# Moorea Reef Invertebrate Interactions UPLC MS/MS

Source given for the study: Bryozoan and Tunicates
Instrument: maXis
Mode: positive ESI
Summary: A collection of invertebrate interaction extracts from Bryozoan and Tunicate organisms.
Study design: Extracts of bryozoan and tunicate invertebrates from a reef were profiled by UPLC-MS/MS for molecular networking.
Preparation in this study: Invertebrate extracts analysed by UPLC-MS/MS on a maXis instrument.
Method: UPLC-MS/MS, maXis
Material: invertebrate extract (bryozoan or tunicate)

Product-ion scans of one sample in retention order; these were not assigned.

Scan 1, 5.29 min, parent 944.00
* 437.19 : 22
* 527.20 : 27
* 548.80 : 19
* 666.56 : 20
* 667.59 : 21
* 673.31 : 28
* 866.82 : 30
* 929.38 : 19
* 941.31 : 21
* 943.98 : 100

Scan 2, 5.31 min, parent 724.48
* 282.19 : 7
* 290.17 : 10
* 359.26 : 7
* 360.88 : 7
* 437.19 : 100
* 438.19 : 44
* 438.28 : 9
* 439.19 : 12
* 439.23 : 8
* 592.42 : 8

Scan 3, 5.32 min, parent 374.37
* 47.61 : 13
* 123.08 : 14
* 198.00 : 15
* 269.92 : 13
* 312.32 : 100
* 313.33 : 21
* 314.30 : 25
* 354.33 : 21
* 356.35 : 20
* 374.36 : 29

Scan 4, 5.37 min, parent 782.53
* 167.04 : 14
* 184.08 : 25
* 368.32 : 100
* 369.32 : 68
* 370.31 : 15
* 437.19 : 48
* 438.20 : 16
* 605.76 : 16
* 641.06 : 17
* 746.86 : 14

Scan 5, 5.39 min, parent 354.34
* 109.10 : 45
* 130.08 : 39
* 139.09 : 34
* 242.91 : 38
* 247.12 : 39
* 248.94 : 36
* 287.16 : 39
* 317.93 : 41
* 336.32 : 35
* 354.33 : 100

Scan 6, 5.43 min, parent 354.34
* 53.01 : 18
* 126.67 : 16
* 151.16 : 18
* 169.05 : 16
* 186.92 : 16
* 201.43 : 18
* 230.03 : 16
* 339.33 : 19
* 354.33 : 100
* 354.39 : 22

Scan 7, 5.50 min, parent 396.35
* 154.96 : 48
* 212.15 : 41
* 222.01 : 42
* 259.17 : 92
* 290.90 : 42
* 309.90 : 65
* 336.33 : 83
* 354.91 : 47
* 356.79 : 40
* 396.34 : 100

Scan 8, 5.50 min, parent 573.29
* 177.11 : 30
* 246.24 : 29
* 279.05 : 35
* 401.51 : 31
* 437.19 : 31
* 438.19 : 30
* 438.82 : 42
* 442.20 : 32
* 516.18 : 30
* 573.29 : 100

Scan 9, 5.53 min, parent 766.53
* 110.41 : 12
* 184.07 : 77
* 281.11 : 22
* 323.21 : 13
* 353.32 : 11
* 437.19 : 100
* 438.20 : 36
* 451.23 : 14
* 529.10 : 13
* 578.55 : 14

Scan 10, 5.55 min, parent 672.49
* 217.06 : 24
* 258.28 : 100
* 259.28 : 33
* 410.63 : 23
* 437.20 : 32
* 453.16 : 24
* 497.47 : 23
* 538.79 : 28
* 560.82 : 25
* 625.34 : 26

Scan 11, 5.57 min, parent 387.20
* 132.10 : 13
* 146.11 : 11
* 175.02 : 18
* 240.26 : 11
* 242.93 : 9
* 284.29 : 63
* 328.22 : 10
* 328.32 : 100
* 331.12 : 9
* 372.34 : 11

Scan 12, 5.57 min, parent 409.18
* 118.92 : 61
* 156.40 : 75
* 166.54 : 65
* 169.51 : 58
* 191.11 : 66
* 200.98 : 100
* 226.49 : 64
* 297.89 : 61
* 333.98 : 73
* 344.70 : 62

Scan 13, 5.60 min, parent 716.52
* 113.71 : 11
* 129.11 : 12
* 287.04 : 13
* 302.30 : 100
* 302.46 : 12
* 303.31 : 58
* 304.31 : 18
* 437.19 : 65
* 438.20 : 15
* 439.20 : 21

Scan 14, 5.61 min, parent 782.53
* 107.97 : 4
* 184.07 : 11
* 313.32 : 3
* 367.67 : 3
* 368.31 : 100
* 369.32 : 26
* 437.19 : 21
* 438.20 : 13
* 453.17 : 4
* 765.36 : 3

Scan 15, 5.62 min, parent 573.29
* 142.94 : 30
* 279.99 : 13
* 374.96 : 16
* 391.05 : 12
* 437.20 : 30
* 477.46 : 12
* 492.70 : 12
* 493.68 : 11
* 498.50 : 12
* 573.28 : 100

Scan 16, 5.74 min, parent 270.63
* 48.09 : 43
* 107.08 : 69
* 118.92 : 72
* 135.08 : 66
* 136.93 : 50
* 163.05 : 48
* 192.48 : 45
* 192.96 : 54
* 196.95 : 47
* 270.31 : 100

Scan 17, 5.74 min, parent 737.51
* 184.07 : 37
* 205.60 : 18
* 324.29 : 21
* 360.26 : 22
* 434.82 : 16
* 438.21 : 19
* 544.25 : 17
* 593.66 : 18
* 737.44 : 33
* 737.50 : 100

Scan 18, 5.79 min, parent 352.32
* 106.09 : 75
* 173.10 : 38
* 178.54 : 49
* 212.93 : 39
* 230.92 : 53
* 233.52 : 50
* 282.66 : 43
* 302.60 : 55
* 319.96 : 40
* 336.33 : 100

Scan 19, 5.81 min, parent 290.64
* 49.26 : 33
* 74.47 : 35
* 121.02 : 34
* 129.52 : 63
* 135.08 : 33
* 157.54 : 100
* 184.07 : 62
* 220.58 : 33
* 240.10 : 70
* 249.19 : 37

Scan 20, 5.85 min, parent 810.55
* 278.06 : 5
* 298.08 : 6
* 396.24 : 5
* 396.34 : 100
* 396.40 : 5
* 397.35 : 31
* 398.35 : 7
* 398.37 : 7
* 437.19 : 12
* 602.38 : 6

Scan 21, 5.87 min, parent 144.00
* 57.80 : 21
* 103.96 : 46
* 121.96 : 30
* 124.97 : 100
* 126.79 : 34
* 126.96 : 30
* 128.86 : 9
* 131.97 : 39
* 133.98 : 44
* 135.94 : 46

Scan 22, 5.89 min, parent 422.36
* 70.55 : 15
* 117.11 : 14
* 119.08 : 13
* 147.03 : 15
* 316.39 : 14
* 353.61 : 16
* 356.34 : 16
* 419.38 : 21
* 420.34 : 22
* 422.36 : 100

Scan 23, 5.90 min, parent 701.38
* 145.60 : 21
* 184.07 : 56
* 245.23 : 22
* 286.31 : 33
* 376.91 : 21
* 415.21 : 23
* 454.58 : 28
* 605.73 : 28
* 701.37 : 100
* 701.45 : 22

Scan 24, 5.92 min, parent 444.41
* 165.05 : 18
* 244.15 : 18
* 258.14 : 21
* 320.88 : 19
* 338.35 : 32
* 347.90 : 21
* 382.36 : 22
* 383.37 : 24
* 442.37 : 36
* 444.40 : 100

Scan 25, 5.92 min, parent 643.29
* 116.02 : 44
* 149.09 : 45
* 226.94 : 44
* 283.01 : 100
* 323.16 : 48
* 328.43 : 49
* 344.86 : 49
* 361.28 : 57
* 378.21 : 56
* 449.82 : 46

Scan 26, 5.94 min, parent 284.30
* 173.09 : 24
* 210.97 : 25
* 222.91 : 26
* 225.40 : 25
* 228.98 : 24
* 234.95 : 24
* 252.94 : 31
* 266.98 : 29
* 284.30 : 100
* 284.33 : 25

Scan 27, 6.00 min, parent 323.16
* 120.97 : 47
* 125.06 : 40
* 153.00 : 42
* 165.92 : 38
* 223.09 : 46
* 229.06 : 43
* 265.12 : 38
* 299.90 : 41
* 323.15 : 65
* 323.26 : 100

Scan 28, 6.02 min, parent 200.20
* 116.11 : 45
* 120.95 : 42
* 138.96 : 100
* 140.96 : 39
* 146.08 : 28
* 156.58 : 29
* 156.96 : 35
* 174.97 : 56
* 175.97 : 32
* 176.98 : 40

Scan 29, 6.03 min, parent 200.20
* 116.11 : 46
* 120.95 : 38
* 138.95 : 32
* 138.97 : 32
* 140.96 : 100
* 156.96 : 40
* 158.97 : 43
* 174.97 : 62
* 174.99 : 88
* 176.98 : 57

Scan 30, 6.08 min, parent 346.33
* 119.09 : 36
* 211.98 : 33
* 249.18 : 33
* 276.91 : 33
* 283.26 : 52
* 284.29 : 54
* 293.23 : 33
* 298.31 : 100
* 344.36 : 49
* 346.33 : 51

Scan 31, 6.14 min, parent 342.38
* 132.13 : 22
* 157.54 : 20
* 174.90 : 23
* 180.96 : 22
* 193.05 : 23
* 212.26 : 24
* 282.94 : 19
* 307.89 : 27
* 312.40 : 21
* 342.37 : 100

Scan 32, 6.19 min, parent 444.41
* 163.45 : 16
* 262.67 : 15
* 294.31 : 17
* 338.34 : 50
* 339.34 : 25
* 382.37 : 64
* 383.37 : 31
* 441.37 : 33
* 442.38 : 25
* 444.41 : 100

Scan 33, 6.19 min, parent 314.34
* 156.17 : 22
* 174.18 : 42
* 202.22 : 17
* 240.27 : 13
* 245.39 : 9
* 258.28 : 11
* 268.18 : 9
* 284.29 : 8
* 312.33 : 14
* 314.34 : 100

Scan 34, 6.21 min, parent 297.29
* 93.34 : 60
* 106.09 : 64
* 130.08 : 63
* 136.93 : 100
* 166.07 : 70
* 166.54 : 68
* 171.12 : 58
* 192.96 : 62
* 214.92 : 57
* 253.94 : 68

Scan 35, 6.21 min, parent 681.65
* 125.00 : 26
* 135.12 : 20
* 282.13 : 21
* 287.24 : 21
* 352.32 : 100
* 353.32 : 20
* 363.30 : 20
* 489.55 : 21
* 533.93 : 24
* 539.79 : 24

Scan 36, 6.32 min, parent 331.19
* 67.97 : 35
* 129.53 : 41
* 238.89 : 40
* 268.30 : 100
* 269.92 : 35
* 290.90 : 43
* 292.07 : 44
* 311.32 : 57
* 311.38 : 43
* 312.33 : 46

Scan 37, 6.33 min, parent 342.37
* 116.07 : 18
* 120.52 : 20
* 135.04 : 23
* 153.05 : 20
* 156.17 : 19
* 174.18 : 24
* 230.25 : 31
* 284.30 : 20
* 286.31 : 46
* 342.37 : 100

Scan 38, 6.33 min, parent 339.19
* 109.11 : 77
* 110.09 : 82
* 156.18 : 77
* 170.19 : 100
* 176.51 : 82
* 230.25 : 87
* 254.56 : 77
* 278.89 : 79
* 284.64 : 92
* 299.16 : 98

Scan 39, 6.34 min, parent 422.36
* 116.07 : 5
* 120.09 : 5
* 160.03 : 5
* 184.07 : 5
* 242.62 : 5
* 250.25 : 5
* 297.06 : 5
* 344.06 : 5
* 422.25 : 6
* 422.36 : 100

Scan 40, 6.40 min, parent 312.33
* 89.05 : 27
* 133.10 : 23
* 136.93 : 34
* 143.08 : 23
* 147.08 : 27
* 192.95 : 23
* 259.60 : 25
* 281.88 : 26
* 294.32 : 23
* 312.32 : 100

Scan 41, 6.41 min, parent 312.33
* 98.97 : 17
* 147.12 : 18
* 154.73 : 20
* 193.01 : 21
* 203.97 : 18
* 214.90 : 19
* 243.13 : 17
* 269.93 : 20
* 290.89 : 19
* 312.33 : 100

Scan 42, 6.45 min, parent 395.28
* 221.13 : 78
* 226.08 : 84
* 237.77 : 100
* 248.64 : 90
* 260.66 : 79
* 276.64 : 83
* 285.12 : 86
* 340.81 : 87
* 358.61 : 95
* 364.29 : 100

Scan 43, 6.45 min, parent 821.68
* 74.79 : 10
* 97.50 : 11
* 104.11 : 9
* 183.53 : 9
* 183.98 : 12
* 184.07 : 100
* 413.22 : 10
* 422.36 : 19
* 482.38 : 10
* 821.67 : 12

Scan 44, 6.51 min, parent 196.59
* 107.00 : 36
* 135.04 : 43
* 150.67 : 33
* 151.61 : 33
* 155.07 : 83
* 166.94 : 37
* 167.07 : 32
* 172.12 : 34
* 174.97 : 100
* 175.97 : 31

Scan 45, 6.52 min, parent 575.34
* 111.45 : 21
* 299.16 : 100
* 300.16 : 60
* 300.29 : 22
* 301.14 : 38
* 317.22 : 19
* 351.19 : 17
* 395.27 : 20
* 401.27 : 18
* 414.84 : 20

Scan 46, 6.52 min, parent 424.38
* 141.03 : 18
* 149.09 : 53
* 202.06 : 17
* 219.10 : 20
* 252.10 : 19
* 254.29 : 16
* 256.26 : 38
* 295.19 : 30
* 424.38 : 100
* 424.44 : 17

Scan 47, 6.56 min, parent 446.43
* 109.10 : 18
* 194.15 : 18
* 284.30 : 20
* 340.36 : 24
* 341.18 : 19
* 384.38 : 83
* 384.43 : 21
* 385.38 : 20
* 419.18 : 23
* 446.42 : 100

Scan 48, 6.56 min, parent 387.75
* 132.10 : 24
* 184.07 : 26
* 256.26 : 100
* 285.17 : 23
* 293.21 : 21
* 303.18 : 51
* 341.18 : 41
* 351.86 : 23
* 356.31 : 22
* 381.32 : 19

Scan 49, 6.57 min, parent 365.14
* 133.10 : 47
* 134.10 : 54
* 154.56 : 51
* 219.13 : 53
* 240.02 : 46
* 258.92 : 49
* 270.89 : 58
* 300.89 : 48
* 312.33 : 100
* 322.89 : 44

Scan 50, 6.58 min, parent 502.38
* 124.01 : 8
* 195.01 : 8
* 200.20 : 100
* 201.20 : 9
* 202.21 : 13
* 236.14 : 10
* 241.09 : 9
* 246.99 : 9
* 500.40 : 14
* 502.37 : 48

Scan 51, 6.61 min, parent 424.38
* 65.66 : 19
* 104.11 : 20
* 335.17 : 18
* 359.89 : 21
* 380.17 : 19
* 381.26 : 18
* 384.20 : 18
* 384.99 : 18
* 422.36 : 28
* 424.37 : 100

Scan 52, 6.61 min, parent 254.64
* 114.10 : 28
* 159.11 : 22
* 172.17 : 25
* 192.29 : 21
* 196.12 : 22
* 198.92 : 21
* 212.93 : 20
* 234.95 : 100
* 249.98 : 22
* 252.95 : 21

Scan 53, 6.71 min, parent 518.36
* 89.54 : 26
* 104.11 : 45
* 125.09 : 24
* 184.07 : 38
* 244.22 : 24
* 254.26 : 25
* 289.40 : 25
* 457.28 : 31
* 459.28 : 100
* 460.29 : 40

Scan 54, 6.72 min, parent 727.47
* 184.07 : 100
* 267.22 : 16
* 348.31 : 15
* 370.16 : 20
* 583.51 : 50
* 584.51 : 30
* 588.15 : 17
* 647.21 : 21
* 669.46 : 18
* 727.46 : 87

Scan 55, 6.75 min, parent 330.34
* 67.61 : 48
* 106.09 : 55
* 134.95 : 52
* 146.55 : 60
* 152.06 : 58
* 180.95 : 51
* 199.07 : 56
* 266.28 : 100
* 296.93 : 52
* 312.33 : 53

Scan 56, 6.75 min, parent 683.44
* 184.07 : 28
* 211.07 : 18
* 293.17 : 18
* 344.19 : 19
* 381.37 : 21
* 390.92 : 18
* 472.30 : 20
* 525.37 : 18
* 624.43 : 18
* 683.43 : 100

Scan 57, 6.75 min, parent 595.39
* 67.59 : 12
* 119.08 : 12
* 145.12 : 13
* 184.07 : 19
* 219.19 : 12
* 296.30 : 14
* 323.21 : 12
* 459.23 : 13
* 521.39 : 12
* 595.38 : 100

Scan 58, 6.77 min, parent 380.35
* 105.58 : 41
* 123.01 : 41
* 136.92 : 39
* 138.53 : 49
* 178.48 : 47
* 184.08 : 75
* 190.96 : 46
* 341.17 : 100
* 360.87 : 40
* 380.34 : 49

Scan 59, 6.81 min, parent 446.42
* 132.10 : 8
* 146.12 : 13
* 184.07 : 8
* 256.66 : 6
* 340.36 : 6
* 384.38 : 100
* 385.38 : 25
* 443.33 : 6
* 444.38 : 8
* 446.42 : 98

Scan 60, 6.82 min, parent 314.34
* 111.12 : 45
* 145.11 : 44
* 184.08 : 50
* 228.93 : 46
* 232.88 : 51
* 242.92 : 41
* 249.44 : 44
* 275.64 : 41
* 296.33 : 100
* 314.34 : 67

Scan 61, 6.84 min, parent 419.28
* 102.10 : 14
* 152.04 : 14
* 155.53 : 15
* 159.04 : 16
* 184.07 : 17
* 231.11 : 13
* 267.17 : 13
* 284.29 : 30
* 363.19 : 13
* 419.27 : 100

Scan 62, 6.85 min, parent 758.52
* 120.96 : 15
* 164.01 : 12
* 184.07 : 100
* 185.08 : 11
* 378.34 : 10
* 696.47 : 11
* 715.46 : 21
* 716.47 : 11
* 755.55 : 11
* 758.50 : 33

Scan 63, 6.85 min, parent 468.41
* 111.54 : 20
* 151.04 : 21
* 166.51 : 19
* 294.32 : 100
* 294.36 : 28
* 295.32 : 41
* 312.32 : 61
* 313.32 : 26
* 392.30 : 21
* 468.40 : 60

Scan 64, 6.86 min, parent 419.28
* 136.94 : 23
* 138.53 : 27
* 163.02 : 21
* 184.07 : 33
* 247.13 : 26
* 272.14 : 21
* 284.29 : 66
* 341.17 : 27
* 360.71 : 24
* 419.27 : 100

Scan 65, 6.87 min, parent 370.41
* 77.25 : 15
* 106.08 : 20
* 183.06 : 12
* 202.21 : 23
* 230.25 : 19
* 256.88 : 14
* 270.62 : 15
* 311.29 : 21
* 312.32 : 21
* 370.40 : 100

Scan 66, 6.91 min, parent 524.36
* 184.07 : 43
* 185.08 : 14
* 239.52 : 11
* 317.65 : 12
* 387.27 : 13
* 396.29 : 13
* 447.69 : 12
* 520.79 : 13
* 521.34 : 14
* 524.35 : 100

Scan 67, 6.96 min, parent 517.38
* 149.13 : 11
* 168.17 : 10
* 245.19 : 11
* 257.27 : 11
* 307.58 : 11
* 352.61 : 12
* 406.28 : 10
* 426.37 : 11
* 447.21 : 12
* 517.37 : 100

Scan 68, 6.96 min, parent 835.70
* 104.12 : 10
* 144.99 : 10
* 184.07 : 100
* 184.11 : 12
* 185.08 : 12
* 311.26 : 9
* 538.73 : 10
* 551.23 : 11
* 835.54 : 16
* 835.69 : 11

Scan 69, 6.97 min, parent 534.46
* 104.11 : 21
* 205.96 : 21
* 219.18 : 30
* 245.64 : 23
* 256.26 : 100
* 275.15 : 25
* 366.87 : 23
* 473.30 : 46
* 532.41 : 23
* 534.45 : 74

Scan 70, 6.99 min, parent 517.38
* 125.00 : 39
* 153.05 : 40
* 205.08 : 39
* 208.00 : 41
* 227.16 : 40
* 237.11 : 39
* 238.21 : 44
* 256.26 : 40
* 333.49 : 43
* 517.36 : 100

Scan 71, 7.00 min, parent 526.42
* 120.00 : 18
* 136.80 : 20
* 227.11 : 23
* 252.65 : 18
* 256.26 : 100
* 257.27 : 35
* 297.17 : 23
* 312.89 : 19
* 470.49 : 20
* 526.41 : 80

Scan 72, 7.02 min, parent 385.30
* 109.11 : 10
* 133.10 : 9
* 136.93 : 15
* 148.11 : 13
* 167.11 : 11
* 189.08 : 9
* 201.05 : 9
* 341.18 : 26
* 359.20 : 11
* 385.29 : 100

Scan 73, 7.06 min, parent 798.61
* 125.10 : 8
* 177.72 : 9
* 184.07 : 100
* 503.80 : 9
* 617.49 : 10
* 632.72 : 9
* 698.52 : 8
* 731.47 : 9
* 741.48 : 23
* 798.59 : 18

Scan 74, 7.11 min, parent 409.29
* 184.07 : 100
* 267.62 : 56
* 319.10 : 58
* 342.18 : 82
* 343.18 : 88
* 357.14 : 54
* 372.30 : 58
* 378.28 : 58
* 381.75 : 55
* 391.26 : 63

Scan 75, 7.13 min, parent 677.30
* 55.59 : 10
* 58.55 : 11
* 184.07 : 100
* 232.94 : 11
* 299.26 : 10
* 384.09 : 11
* 572.39 : 10
* 605.33 : 13
* 677.30 : 33
* 677.47 : 10

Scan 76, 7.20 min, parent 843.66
* 157.12 : 41
* 184.07 : 100
* 300.29 : 45
* 313.24 : 39
* 337.24 : 59
* 427.32 : 49
* 439.29 : 41
* 763.68 : 42
* 784.57 : 41
* 843.65 : 41

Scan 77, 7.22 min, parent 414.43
* 163.22 : 11
* 184.07 : 35
* 225.08 : 12
* 315.75 : 10
* 342.90 : 11
* 351.31 : 12
* 367.20 : 13
* 371.21 : 11
* 396.30 : 12
* 414.43 : 100

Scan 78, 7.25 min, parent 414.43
* 166.06 : 17
* 184.07 : 25
* 309.16 : 16
* 342.18 : 14
* 343.20 : 14
* 380.10 : 14
* 386.27 : 19
* 386.78 : 21
* 395.28 : 29
* 414.43 : 100

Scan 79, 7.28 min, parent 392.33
* 104.11 : 25
* 130.44 : 23
* 131.09 : 24
* 162.95 : 38
* 172.11 : 26
* 173.13 : 23
* 174.12 : 28
* 235.14 : 33
* 267.16 : 23
* 392.33 : 100

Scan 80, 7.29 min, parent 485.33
* 57.86 : 42
* 163.04 : 42
* 192.09 : 46
* 217.03 : 46
* 239.64 : 43
* 248.64 : 47
* 253.15 : 48
* 256.27 : 100
* 338.35 : 43
* 350.89 : 48

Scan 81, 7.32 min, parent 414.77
* 184.07 : 46
* 186.08 : 49
* 274.67 : 41
* 295.19 : 39
* 332.22 : 53
* 333.13 : 36
* 367.20 : 100
* 379.34 : 43
* 395.27 : 78
* 414.39 : 36

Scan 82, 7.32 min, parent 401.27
* 104.11 : 84
* 120.52 : 32
* 138.53 : 28
* 184.07 : 36
* 198.96 : 39
* 216.98 : 43
* 307.13 : 30
* 341.18 : 100
* 345.17 : 40
* 359.18 : 33

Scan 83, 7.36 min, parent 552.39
* 184.07 : 19
* 220.93 : 14
* 223.13 : 14
* 347.72 : 14
* 402.77 : 14
* 408.76 : 15
* 411.77 : 15
* 414.75 : 14
* 414.86 : 14
* 552.38 : 100

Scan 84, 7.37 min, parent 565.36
* 104.11 : 25
* 111.51 : 25
* 275.68 : 21
* 284.31 : 24
* 309.70 : 23
* 356.49 : 21
* 388.29 : 22
* 547.34 : 24
* 563.48 : 22
* 565.36 : 100

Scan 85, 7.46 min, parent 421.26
* 156.87 : 89
* 162.95 : 78
* 211.14 : 78
* 229.09 : 100
* 269.19 : 90
* 275.67 : 94
* 317.19 : 84
* 331.22 : 83
* 353.26 : 81
* 359.19 : 83

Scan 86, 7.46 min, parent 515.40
* 232.61 : 9
* 321.12 : 9
* 341.18 : 11
* 348.20 : 10
* 350.26 : 100
* 350.76 : 34
* 351.26 : 19
* 402.76 : 11
* 403.27 : 10
* 513.30 : 12

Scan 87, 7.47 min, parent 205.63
* 51.46 : 19
* 99.97 : 19
* 113.09 : 17
* 131.00 : 100
* 143.93 : 9
* 149.01 : 26
* 158.10 : 6
* 167.02 : 14
* 182.99 : 31
* 195.06 : 22

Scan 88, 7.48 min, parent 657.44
* 213.87 : 24
* 219.17 : 27
* 267.12 : 100
* 268.12 : 28
* 323.18 : 100
* 324.19 : 40
* 338.04 : 21
* 415.17 : 36
* 471.24 : 32
* 528.31 : 23

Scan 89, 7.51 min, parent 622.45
* 114.48 : 42
* 163.11 : 39
* 197.15 : 39
* 231.12 : 46
* 259.19 : 100
* 271.20 : 42
* 289.67 : 43
* 295.20 : 44
* 434.19 : 47
* 483.44 : 54

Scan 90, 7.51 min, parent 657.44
* 184.07 : 13
* 267.12 : 44
* 323.19 : 100
* 324.19 : 17
* 415.18 : 41
* 433.19 : 24
* 434.20 : 16
* 471.23 : 18
* 527.30 : 15
* 528.31 : 15

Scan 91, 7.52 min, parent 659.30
* 267.12 : 100
* 268.12 : 46
* 323.19 : 86
* 324.19 : 24
* 415.17 : 31
* 416.18 : 31
* 471.23 : 29
* 527.30 : 21
* 528.30 : 25
* 659.28 : 81

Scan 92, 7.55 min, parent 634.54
* 259.21 : 9
* 304.26 : 31
* 305.26 : 10
* 353.26 : 100
* 354.26 : 14
* 393.09 : 21
* 415.31 : 9
* 525.17 : 22
* 581.24 : 86
* 582.25 : 18

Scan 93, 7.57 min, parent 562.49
* 219.17 : 27
* 284.29 : 100
* 285.30 : 17
* 302.31 : 9
* 327.31 : 8
* 355.23 : 10
* 402.77 : 10
* 438.04 : 10
* 544.49 : 12
* 562.48 : 92

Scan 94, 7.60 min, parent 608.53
* 105.07 : 22
* 184.07 : 24
* 277.22 : 21
* 327.16 : 22
* 353.26 : 100
* 353.30 : 28
* 506.28 : 21
* 588.49 : 21
* 606.50 : 33
* 608.56 : 26

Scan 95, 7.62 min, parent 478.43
* 165.94 : 25
* 167.07 : 30
* 200.20 : 100
* 201.20 : 33
* 231.08 : 28
* 238.60 : 27
* 260.16 : 31
* 355.22 : 58
* 430.80 : 30
* 478.43 : 28

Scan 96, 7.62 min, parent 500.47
* 151.07 : 12
* 164.08 : 12
* 208.13 : 17
* 244.23 : 93
* 245.23 : 12
* 283.26 : 100
* 284.26 : 20
* 295.20 : 13
* 303.15 : 12
* 500.47 : 70

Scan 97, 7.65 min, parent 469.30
* 91.25 : 25
* 230.05 : 22
* 231.14 : 50
* 286.14 : 25
* 308.90 : 23
* 338.34 : 69
* 343.22 : 100
* 344.23 : 47
* 421.31 : 26
* 469.29 : 100

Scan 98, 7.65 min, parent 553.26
* 166.96 : 12
* 217.19 : 10
* 225.11 : 10
* 256.26 : 11
* 270.22 : 11
* 341.18 : 26
* 379.28 : 12
* 437.22 : 11
* 451.29 : 10
* 553.26 : 100

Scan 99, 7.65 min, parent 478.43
* 135.58 : 14
* 200.20 : 100
* 201.21 : 16
* 231.15 : 16
* 331.67 : 13
* 350.25 : 15
* 355.22 : 50
* 387.24 : 18
* 409.30 : 14
* 478.42 : 24

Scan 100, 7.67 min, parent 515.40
* 231.14 : 8
* 283.26 : 6
* 313.27 : 7
* 348.20 : 7
* 350.26 : 100
* 350.76 : 44
* 351.26 : 12
* 352.38 : 6
* 359.26 : 7
* 387.24 : 6
